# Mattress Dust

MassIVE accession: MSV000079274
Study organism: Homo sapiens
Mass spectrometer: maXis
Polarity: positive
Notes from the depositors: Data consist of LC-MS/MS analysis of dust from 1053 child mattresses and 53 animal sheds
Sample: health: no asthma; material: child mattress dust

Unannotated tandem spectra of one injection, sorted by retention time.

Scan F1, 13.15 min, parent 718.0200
   Product m/z      INTENSITY
      117.0907          10000
      127.1444           6040
      177.1113           6860
      313.3130           7197
      641.3661           5747

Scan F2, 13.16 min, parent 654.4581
   Product m/z      INTENSITY
      117.0896            147
      393.2149            149
      451.2481            143
      509.3032            150
      651.5521            350
      652.5574            228
      654.4587          10000

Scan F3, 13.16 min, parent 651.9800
   Product m/z      INTENSITY
      141.1620           6040
      197.2236           8269
      255.2669           5395
      313.3083          10000
      371.2357           5593
      393.2135           6138
      625.3718           8166
      649.7649           5791

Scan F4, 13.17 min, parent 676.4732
   Product m/z      INTENSITY
      117.0896            103
      133.0856            145
      227.1991            120
      255.2661            135
      553.3206            100
      567.4457            107
      611.3666            128
      669.3949            250
      670.4125            137
      676.4724          10000

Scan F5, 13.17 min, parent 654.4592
   Product m/z      INTENSITY
      197.2254            122
      283.2662            140
      451.2512            219
      625.3799            109
      651.5546            192
      652.3496            109
      652.5203            134
      652.5531            156
      654.4594          10000

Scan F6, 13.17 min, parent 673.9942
   Product m/z      INTENSITY
      117.0907           4116
      175.1340           2927
      197.2235           3811
      255.2661           3950
      313.3076           4365
      437.2351           3784
      495.2771           4089
      553.3158           3481
      669.3980          10000
      671.5346           3757

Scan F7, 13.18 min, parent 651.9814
   Product m/z      INTENSITY
      117.0897          10000
      118.1006           5317
      133.0844           7998
      313.3073           8487
      393.2072           6192
      451.2541           6290
      625.3828           6778
      649.4207           6047
      649.7607           7509
      650.0947           5219

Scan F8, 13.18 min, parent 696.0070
   Product m/z      INTENSITY
      133.0857           7024
      197.2259          10000
      221.1342           7597
      255.2311           7597
      255.2654           9299
      481.2636           7468
      597.3534           6770
      655.3828           9742
      693.4537           7214
      693.6010           6645

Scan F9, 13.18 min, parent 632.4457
   Product m/z      INTENSITY
      197.2263            264
      227.2013            208
      283.2580            182
      632.4464          10000

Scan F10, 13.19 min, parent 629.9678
   Product m/z      INTENSITY
      313.3094           9116
      581.3470          10000

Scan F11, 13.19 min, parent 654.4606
   Product m/z      INTENSITY
      197.2296            115
      313.3090            118
      393.2077            120
      451.2556            187
      625.3792            269
      651.5542            284
      652.5537            205
      654.4600          10000

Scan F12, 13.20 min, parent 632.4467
   Product m/z      INTENSITY
      313.3087            167
      349.1810            158
      429.2797            174
      632.4478          10000

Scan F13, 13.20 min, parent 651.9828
   Product m/z      INTENSITY
      127.1469           4819
      133.0858           6396
      141.1659           7568
      175.1326          10000
      197.2274           5586
      567.3273           5811

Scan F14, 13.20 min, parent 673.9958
   Product m/z      INTENSITY
      117.0900           8730
      133.0875          10000
      632.4525           9106

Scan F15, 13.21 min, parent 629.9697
   Product m/z      INTENSITY
      117.0918           7852
      157.1227           5986
      197.2251           7344
      313.3096           7344
      314.3083           7627
      349.1879          10000
      431.2916           6328

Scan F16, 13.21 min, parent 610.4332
   Product m/z      INTENSITY
      313.3055            267
      608.4953            230
      610.4342          10000

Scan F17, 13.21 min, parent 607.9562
   Product m/z      INTENSITY
      177.1142           8714
      255.2677           9168
      313.3134          10000
      595.3639           9622

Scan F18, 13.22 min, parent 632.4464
   Product m/z      INTENSITY
      117.0895            143
      311.2978            115
      632.4470          10000

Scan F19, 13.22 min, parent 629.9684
   Product m/z      INTENSITY
      117.0890           6372
      197.2256          10000
      255.2690           6318
      349.1796           6372
      407.2246           8955
      429.2769           6650

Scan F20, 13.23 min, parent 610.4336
   Product m/z      INTENSITY
      509.4188            194
      595.3633            235
      610.4329          10000

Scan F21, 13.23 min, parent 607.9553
   Product m/z      INTENSITY
      117.0880           8130
      255.2669           8633
      313.3089          10000
      421.2417           8633
      537.3297           8418
      595.3680           8130

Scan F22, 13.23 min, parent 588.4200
   Product m/z      INTENSITY
      551.3404            374
      588.4204          10000

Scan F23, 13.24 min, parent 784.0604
   Product m/z      INTENSITY
      759.4343          10000

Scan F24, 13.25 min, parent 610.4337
   Product m/z      INTENSITY
      595.3627            192
      607.4974            166
      610.4338          10000

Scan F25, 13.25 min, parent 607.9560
   Product m/z      INTENSITY
      175.1331           7280
      197.2249           9702
      255.2671           7158
      313.3110           8818
      363.2039          10000
      595.3599           9229

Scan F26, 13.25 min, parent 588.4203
   Product m/z      INTENSITY
      588.4194          10000

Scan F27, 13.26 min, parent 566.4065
   Product m/z      INTENSITY
      565.3574            535
      566.4066          10000

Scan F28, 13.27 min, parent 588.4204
   Product m/z      INTENSITY
      588.4202          10000

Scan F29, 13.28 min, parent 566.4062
   Product m/z      INTENSITY
      566.4070          10000

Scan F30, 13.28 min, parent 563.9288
   Product m/z      INTENSITY
      563.4621          10000

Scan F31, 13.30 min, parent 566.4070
   Product m/z      INTENSITY
      264.2641            551
      566.4080          10000

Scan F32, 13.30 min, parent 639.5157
   Product m/z      INTENSITY
      283.2640            401
      311.2936            304
      639.5156          10000

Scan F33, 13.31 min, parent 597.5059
   Product m/z      INTENSITY
      595.4002            787
      595.4919           1294
      595.7278            809
      597.5057          10000

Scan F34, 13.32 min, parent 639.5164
   Product m/z      INTENSITY
      283.2627            419
      284.2648            144
      311.2960            139
      639.5176          10000

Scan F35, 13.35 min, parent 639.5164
   Product m/z      INTENSITY
      639.5160          10000
      639.7565            395
      639.9549            593

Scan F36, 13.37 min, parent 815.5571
   Product m/z      INTENSITY
      815.5560          10000

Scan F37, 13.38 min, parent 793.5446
   Product m/z      INTENSITY
      127.1461            550
      313.3035            521
      793.5458          10000

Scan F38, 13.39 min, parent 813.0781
   Product m/z      INTENSITY
      117.0902          10000
      133.0869           5000
      197.2263           4954
      255.2671           5376
      313.3040           8867

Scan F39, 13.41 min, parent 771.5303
   Product m/z      INTENSITY
      109.0768            422
      771.5300          10000

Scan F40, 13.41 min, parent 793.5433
   Product m/z      INTENSITY
      133.0824            396
      793.5436          10000

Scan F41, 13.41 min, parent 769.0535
   Product m/z      INTENSITY
      117.0886          10000
      133.0875           9395

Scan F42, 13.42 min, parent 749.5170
   Product m/z      INTENSITY
      197.2271            359
      749.5178          10000

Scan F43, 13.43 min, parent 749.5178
   Product m/z      INTENSITY
      641.3656            339
      749.5195          10000

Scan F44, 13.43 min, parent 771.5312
   Product m/z      INTENSITY
      771.5297          10000

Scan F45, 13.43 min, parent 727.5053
   Product m/z      INTENSITY
      197.2280            571
      313.3067            404
      685.4323           3975
      686.4363           1865
      687.4396            459
      727.5045          10000

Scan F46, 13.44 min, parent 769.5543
   Product m/z      INTENSITY
      133.0846          10000
      255.2672           9346
      313.3107           7319

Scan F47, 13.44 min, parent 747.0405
   Product m/z      INTENSITY
      133.0865           8838
      144.0775          10000
      177.1069           8604
      255.2634           8374

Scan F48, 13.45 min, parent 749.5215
   Product m/z      INTENSITY
      117.0928            184
      197.2268            246
      269.2484            158
      283.2609            243
      313.3099            185
      583.3214            143
      749.5204          10000

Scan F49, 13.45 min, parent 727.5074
   Product m/z      INTENSITY
      197.2278            281
      314.3086            211
      655.3926            231
      685.4352           1184
      686.4359            480
      687.4447            246
      727.5075          10000

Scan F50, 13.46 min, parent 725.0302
   Product m/z      INTENSITY
      117.0896           2496
      197.2265           2197
      313.3097           1982
      481.2589           1769
      539.3043           1598
      685.4326          10000
      686.4342           4365
      687.4328           1569
      713.4340           2054
      722.5018           1826

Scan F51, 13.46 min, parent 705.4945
   Product m/z      INTENSITY
      313.3106            187
      705.4935          10000

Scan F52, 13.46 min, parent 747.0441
   Product m/z      INTENSITY
      117.0911           6401
      133.0839           5571
      155.1794           5000
      197.2256           7720
      255.2690          10000
      283.2628           5088
      313.3086           7500
      525.2875           5396
      584.3302           4868
      699.4216           7148
      747.0417           6099

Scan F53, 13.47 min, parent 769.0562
   Product m/z      INTENSITY
      133.0874          10000
      175.1332           8057
      255.2675           9238
      313.3067           9722
      627.3539           8262

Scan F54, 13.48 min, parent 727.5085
   Product m/z      INTENSITY
      197.2271            152
      255.2656            139
      481.2658            206
      685.4342            511
      686.4415            260
      713.4303            168
      727.5084          10000

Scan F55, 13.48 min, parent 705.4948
   Product m/z      INTENSITY
      269.2441            141
      313.3082            229
      495.2706            151
      553.3174            110
      669.4021            108
      705.4951          10000

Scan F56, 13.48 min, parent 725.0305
   Product m/z      INTENSITY
      133.0878           5039
      539.3043           4292
      655.3820           3992
      685.4316          10000
      686.4438           6343
      713.4323           9219

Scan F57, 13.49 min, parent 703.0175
   Product m/z      INTENSITY
      133.0847           6074
      177.1119           7383
      197.2248           9004
      255.2680           9736
      313.3074           5601
      371.3471           6807
      495.2762           6177
      611.3649           6230
      669.4040          10000

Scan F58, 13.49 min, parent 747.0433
   Product m/z      INTENSITY
      117.0914          10000
      133.0860           5859
      197.2272           6738
      255.2702           9429

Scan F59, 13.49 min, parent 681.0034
   Product m/z      INTENSITY
      117.0899           8260
      133.0874           9033
      175.1315          10000
      197.2254           7936
      313.3090           8131
      314.3185           7742
      451.2498           8838
      551.3307           9417
      607.3947           8644
      678.5850           9870

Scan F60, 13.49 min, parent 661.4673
   Product m/z      INTENSITY
      661.4684          10000
